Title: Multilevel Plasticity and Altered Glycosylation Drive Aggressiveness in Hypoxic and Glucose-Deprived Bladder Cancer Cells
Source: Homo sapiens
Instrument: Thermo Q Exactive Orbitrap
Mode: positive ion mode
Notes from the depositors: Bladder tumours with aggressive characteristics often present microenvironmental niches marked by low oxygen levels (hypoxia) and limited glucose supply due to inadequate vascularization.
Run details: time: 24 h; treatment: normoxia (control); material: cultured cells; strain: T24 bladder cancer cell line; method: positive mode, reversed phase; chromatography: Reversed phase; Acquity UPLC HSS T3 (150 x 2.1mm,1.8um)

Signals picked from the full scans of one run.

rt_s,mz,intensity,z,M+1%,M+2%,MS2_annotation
527,579.292,1.4e6,1,33,8,C32H44NaO8+
527,363.111,8.4e5,1,23,-,
527,563.318,7.2e5,1,32,-,
527,298.132,5.5e5,2,27,-,
527,302.070,4.7e5,-,-,-,
527,167.034,4.5e5,-,-,-,
527,326.194,3.9e5,1,19,-,
527,305.620,3.8e5,-,-,-,
528,149.023,1.8e8,1,9,1,
528,205.086,2.9e7,1,12,1,C12H13O3+
528,190.050,3.8e6,1,11,-,C10H8NO3+
528,121.029,3.8e6,1,8,-,
528,285.167,1.5e6,1,16,-,
528,318.646,1.4e6,2,39,-,
528,200.083,1.1e6,2,26,-,
528,220.596,5.4e5,2,20,-,
528,641.262,5.4e5,1,42,-,
528,404.138,5.3e5,1,27,-,
539,176.143,1.1e6,1,13,-,
541,261.242,7.3e5,1,14,-,
541,322.295,3.7e5,1,17,-,
543,172.133,4.8e5,-,-,-,C9H18NO2+
543,170.118,4.2e5,-,-,-,C9H16NO2+
545,482.324,7.7e5,1,25,-,
545,758.567,4.4e5,1,48,-,PC 34:2; C42H80NO8P [M+H]+
545,732.552,4.0e5,-,-,-,
549,89.072,1.0e6,-,-,-,
549,324.289,3.7e5,-,-,-,C20H38NO2+
553,172.133,8.0e5,-,-,-,C9H18NO2+
553,524.371,6.4e5,1,30,-,LPC 18:0; C26H54NO7P [M+H]+
561,308.258,5.3e5,1,21,-,C19H34NO2+
570,466.329,3.8e5,1,27,-,C23H49NO6P+
571,403.232,4.5e5,-,-,-,
575,502.316,1.6e6,1,30,-,
575,485.290,1.0e6,1,35,-,C29H41O6+
576,280.263,9.8e5,1,19,-,
580,424.363,3.7e5,-,-,-,
582,275.258,7.3e5,1,16,-,C16H35O3+
582,336.310,6.1e5,-,-,-,
582,380.337,5.3e5,-,-,-,
582,319.284,4.9e5,-,-,-,
593,251.047,2.1e6,1,13,-,
593,734.567,3.9e5,-,-,-,
593,508.376,3.7e5,1,32,-,
594,352.321,3.7e5,-,-,-,C22H42NO2+
597,102.128,3.3e6,-,-,-,
608,200.164,3.9e5,-,-,-,C11H22NO2+
609,256.263,2.9e6,1,16,-,
612,760.582,2.4e6,1,47,13,PC 34:1; C42H82NO8P [M+H]+
612,786.598,1.1e6,1,50,15,PC 36:2; C44H84NO8P [M+H]+
612,704.520,5.0e5,1,41,-,PC 30:1; C38H74NO8P [M+H]+
620,654.330,1.1e6,-,-,-,
620,637.304,5.9e5,-,-,-,
623,282.279,3.5e6,1,19,-,
627,175.131,7.6e5,1,7,-,
631,174.128,6.0e6,-,-,-,2;2;4-Trimethyl-1;2-dihydroquinoline; C12H15N [M+H]+
631,192.084,1.2e6,1,13,5,C11H14NS+
632,315.253,1.8e6,1,18,-,Dibutyl sebacate; C18H34O4 [M+H]+
633,420.331,2.2e6,1,24,-,
633,270.279,2.2e6,1,19,-,C17H36NO+
633,173.086,9.2e5,-,-,-,
633,108.081,7.5e5,-,-,-,C7H10N+
633,171.138,5.6e5,-,-,-,
637,169.170,5.9e5,-,-,-,C10H21N2+
637,335.221,3.9e5,1,29,-,
637,354.336,3.8e5,1,20,-,
643,137.025,3.4e6,-,-,-,
643,505.443,1.5e6,-,-,-,
643,138.017,1.5e6,-,-,-,
643,113.108,1.2e6,-,-,-,C6H13N2+
643,493.443,1.2e6,1,38,-,
643,503.428,7.4e5,-,-,-,
643,282.221,7.3e5,1,24,-,
643,527.428,6.6e5,-,-,-,
643,518.447,6.2e5,-,-,-,
643,136.016,4.3e5,-,-,-,
643,496.463,3.6e5,-,-,-,
644,144.982,3.2e6,-,-,-,
644,515.428,8.5e5,1,39,-,
644,102.092,6.7e5,-,-,-,C5H12NO+
644,212.020,4.8e5,-,-,-,
646,146.980,1.4e6,-,-,-,
646,209.154,1.0e6,-,-,-,C13H21O2+
647,228.196,7.2e6,1,15,-,C13H26NO2+
647,226.180,4.4e6,1,13,-,C13H24NO2+
647,244.191,9.6e5,-,-,-,C13H26NO3+
647,208.170,8.3e5,-,-,-,C13H22NO+
647,164.053,7.5e5,-,-,-,C9H10NS+
647,198.185,5.3e5,-,-,-,
647,173.133,5.2e5,1,19,-,
647,191.143,5.1e5,-,-,-,
647,193.159,4.3e5,-,-,-,
647,211.169,4.1e5,-,-,-,
647,539.428,3.9e5,-,-,-,
648,150.037,5.6e6,-,-,-,C8H8NS+
648,182.009,7.5e5,-,-,-,
648,491.428,5.3e5,-,-,-,
648,483.459,4.0e5,1,33,-,
652,89.072,1.2e6,-,-,-,
654,178.068,1.3e6,-,-,-,C10H12NS+
654,481.443,4.8e5,-,-,-,
656,228.196,5.8e6,1,14,-,C13H26NO2+
656,244.191,2.6e6,1,14,-,C13H26NO3+
656,226.180,2.3e6,1,13,-,C13H24NO2+
656,209.154,6.3e5,-,-,-,C13H21O2+
656,198.185,4.3e5,-,-,-,
658,117.102,3.5e6,1,6,-,
659,173.165,6.4e5,-,-,-,
659,508.463,6.2e5,-,-,-,
659,124.087,4.2e5,-,-,-,
660,136.022,5.2e7,-,-,-,
662,495.459,1.0e6,-,-,-,
663,136.016,4.0e5,-,-,-,
666,135.979,3.8e5,-,-,-,
668,799.468,4.3e5,-,-,-,
670,151.040,5.2e5,-,-,-,
672,517.443,1.7e6,-,-,-,
674,529.443,1.4e6,1,39,-,
674,506.447,5.7e5,-,-,-,
674,553.443,4.7e5,-,-,-,
679,284.295,2.5e6,1,20,-,
679,507.459,1.7e6,-,-,-,
682,363.253,4.3e5,1,19,-,
687,310.310,4.7e5,-,-,-,
690,89.071,1.2e6,-,-,-,
698,798.465,7.8e5,-,-,-,
699,136.016,3.9e5,-,-,-,
701,135.979,3.8e5,-,-,-,
701,195.123,3.7e5,-,-,-,
712,89.071,1.1e6,-,-,-,
712,135.980,3.6e5,-,-,-,
717,663.452,8.1e6,1,47,11,
717,680.478,3.1e6,1,48,11,
720,736.541,4.0e5,-,-,-,
721,89.072,1.1e6,-,-,-,
728,89.072,1.1e6,-,-,-,
734,136.016,3.8e5,-,-,-,
744,135.980,3.7e5,-,-,-,
745,89.071,1.1e6,-,-,-,
747,612.181,1.9e6,1,41,16,
748,610.183,4.9e6,-,-,-,
751,89.071,1.1e6,-,-,-,
753,611.183,2.8e6,-,-,-,
753,136.016,4.1e5,-,-,-,
757,391.284,2.2e7,1,27,4,
757,149.023,1.3e7,1,9,-,
757,413.266,1.6e6,1,26,-,
757,121.029,6.9e5,-,-,-,
757,167.034,5.3e5,-,-,-,
757,429.240,4.8e5,-,-,-,
757,113.133,3.6e5,-,-,-,
757,190.050,3.6e5,-,-,-,
761,136.021,4.9e7,-,-,-,
764,371.315,7.7e5,1,26,-,Di(2-ethylhexyl) adipate; C22H42O4 [M+H]+
764,536.165,6.3e5,1,49,-,
775,401.341,5.9e5,1,28,-,
783,338.341,5.6e6,1,23,3,C22H44NO+
791,102.128,3.2e6,-,-,-,
791,89.071,1.3e6,-,-,-,
792,136.016,3.9e5,-,-,-,
794,138.077,1.8e6,-,-,-,C5H8N5+
798,89.071,1.2e6,-,-,-,
804,531.459,1.7e6,1,38,-,
806,136.016,3.7e5,-,-,-,
806,546.478,3.5e5,-,-,-,
807,684.201,4.4e5,1,66,-,
810,89.072,1.2e6,-,-,-,
819,136.022,5.1e7,-,-,-,
819,519.459,1.8e6,1,37,-,
819,521.475,1.3e6,1,38,-,
819,509.475,1.1e6,1,37,-,
819,541.443,8.8e5,-,-,-,
819,497.474,4.1e5,-,-,-,
821,544.463,5.0e5,-,-,-,
821,534.478,4.5e5,-,-,-,
821,554.496,3.9e5,-,-,-,
831,135.980,3.7e5,-,-,-,
831,567.458,3.6e5,-,-,-,
840,136.017,4.1e5,-,-,-,
849,136.064,3.7e5,-,-,-,
850,533.475,1.2e6,-,-,-,
856,555.459,6.8e5,-,-,-,
866,557.474,5.2e5,-,-,-,
869,136.027,4.1e5,-,-,-,
872,543.459,1.2e6,-,-,-,
872,135.979,3.8e5,-,-,-,
884,136.031,4.8e5,-,-,-,
884,136.016,3.9e5,-,-,-,
885,136.012,4.8e5,-,-,-,
888,136.030,5.1e5,-,-,-,
900,545.475,9.1e5,-,-,-,
900,678.505,5.1e5,-,-,-,PC 28:0; C36H72NO8P [M+H]+
901,782.566,5.2e5,-,-,-,C42H82NNaO8P+
903,135.978,3.6e5,-,-,-,
904,136.016,4.1e5,-,-,-,
910,612.181,8.9e5,1,40,16,
912,704.521,5.9e5,-,-,-,PC 30:1; C38H74NO8P [M+H]+
920,523.491,4.5e5,-,-,-,
922,656.508,5.1e5,1,37,11,
923,862.621,3.7e5,1,53,16,
927,135.980,3.7e5,-,-,-,
930,74.097,2.7e6,-,-,-,
930,301.141,2.3e6,-,-,-,
930,185.115,4.0e5,-,-,-,
931,151.035,4.0e6,-,-,-,
931,163.123,3.6e6,1,10,-,
931,288.922,3.6e6,1,4,-,
931,220.934,3.5e6,-,-,-,
931,104.107,2.5e6,-,-,-,
931,118.123,2.2e6,-,-,-,C6H16NO+
931,350.892,1.6e6,-,-,-,
931,418.879,1.1e6,-,-,-,
931,356.909,1.1e6,-,-,-,
931,193.974,8.8e5,-,-,-,
931,217.105,7.4e5,-,-,-,
931,334.914,6.4e5,-,-,-,
931,486.867,6.0e5,-,-,-,
931,402.902,5.2e5,-,-,-,
931,303.897,4.8e5,-,-,-,
931,307.954,4.6e5,-,-,-,
931,261.131,4.4e5,-,-,-,
931,75.100,4.2e5,-,-,-,
931,304.894,4.1e5,-,-,-,
931,266.927,3.8e5,-,-,-,
932,125.986,1.6e7,1,3,-,
932,167.013,1.2e7,1,6,-,
932,255.944,3.4e6,1,5,-,
932,174.185,2.5e6,1,9,-,
932,282.905,1.9e6,-,-,-,
932,173.078,1.6e6,-,-,-,
932,296.971,1.1e6,-,-,-,
932,152.947,1.1e6,-,-,-,
932,214.917,9.3e5,-,-,-,
932,311.946,9.1e5,-,-,-,
932,112.979,7.7e5,-,-,-,
932,323.931,7.1e5,-,-,-,
932,297.880,5.8e5,-,-,-,
932,385.902,5.6e5,-,-,-,
932,111.067,4.4e5,-,-,-,
932,412.862,4.1e5,-,-,-,
932,365.868,3.7e5,-,-,-,
932,338.907,3.6e5,-,-,-,
934,130.159,1.2e7,1,9,-,
934,81.521,4.2e6,-,-,-,
934,153.993,4.0e6,1,4,-,
934,181.988,3.9e6,1,5,-,
934,109.522,3.3e6,-,-,-,
934,97.992,2.8e6,-,-,-,
934,139.018,2.6e6,-,-,-,
934,94.046,1.6e6,-,-,-,
934,270.919,1.4e6,-,-,-,
934,139.988,1.2e6,-,-,-,
934,115.964,7.7e5,-,-,-,
934,184.986,6.8e5,-,-,-,
934,298.877,6.2e5,-,-,-,
934,141.983,5.6e5,-,-,-,
934,366.864,3.6e5,-,-,-,
935,89.507,3.9e6,-,-,-,
935,111.021,1.3e6,-,-,-,
935,156.991,7.4e5,-,-,-,
935,112.018,5.0e5,-,-,-,
936,123.041,3.5e6,1,4,15,
936,271.916,2.0e6,1,5,-,
936,312.943,7.7e5,-,-,-,
936,82.014,5.9e5,-,-,-,
936,121.958,3.8e5,-,-,-,
938,144.982,4.8e6,1,5,42,
938,89.009,1.1e6,-,-,-,
938,125.964,4.6e5,-,-,-,
938,124.041,4.5e5,-,-,-,
938,178.991,4.2e5,-,-,-,
938,190.979,3.6e5,-,-,-,
939,154.990,1.8e7,1,4,-,
939,110.020,9.7e6,-,-,-,
939,145.035,5.2e6,1,4,8,
939,300.920,4.4e5,-,-,-,
939,205.972,3.6e5,-,-,-,
940,102.013,8.4e6,-,-,-,
940,194.966,3.9e6,1,2,8,
940,152.995,1.1e6,-,-,-,
940,166.971,1.1e6,-,-,-,
940,165.983,5.3e5,-,-,-,
941,203.976,1.0e6,-,-,-,
941,110.522,8.3e5,-,-,-,
941,222.961,7.9e5,-,-,-,
941,109.023,6.8e5,-,-,-,
943,231.971,1.3e6,-,-,-,
943,162.070,5.7e5,-,-,-,
944,219.948,1.3e6,-,-,-,
944,99.014,4.7e5,-,-,-,
944,155.991,3.8e5,-,-,-,
945,143.040,3.6e7,1,5,-,
945,328.915,3.6e5,-,-,-,
946,247.943,2.8e6,1,4,-,
946,246.946,6.9e5,-,-,-,
946,215.993,3.5e5,-,-,-,
948,144.024,9.0e5,-,-,-,
949,110.522,6.6e5,-,-,-,
949,193.065,4.6e5,-,-,-,
950,102.013,1.1e7,-,-,-,
950,138.995,7.2e5,-,-,-,
950,90.009,3.6e5,-,-,-,
951,88.510,3.6e5,-,-,-,
955,246.935,6.6e5,-,-,-,
955,99.014,4.9e5,-,-,-,
955,214.040,4.8e5,-,-,-,
958,111.985,8.5e5,-,-,-,
958,195.925,5.4e5,-,-,-,
959,169.977,3.1e6,1,5,2,
959,169.998,6.6e5,-,-,-,
959,149.956,3.7e5,-,-,-,
959,88.510,3.5e5,-,-,-,
960,171.993,1.0e7,1,4,-,
960,199.988,6.2e5,-,-,-,
960,73.533,4.5e5,-,-,-,
973,148.977,6.0e6,-,-,-,
1065,113.966,4.6e5,-,-,-,
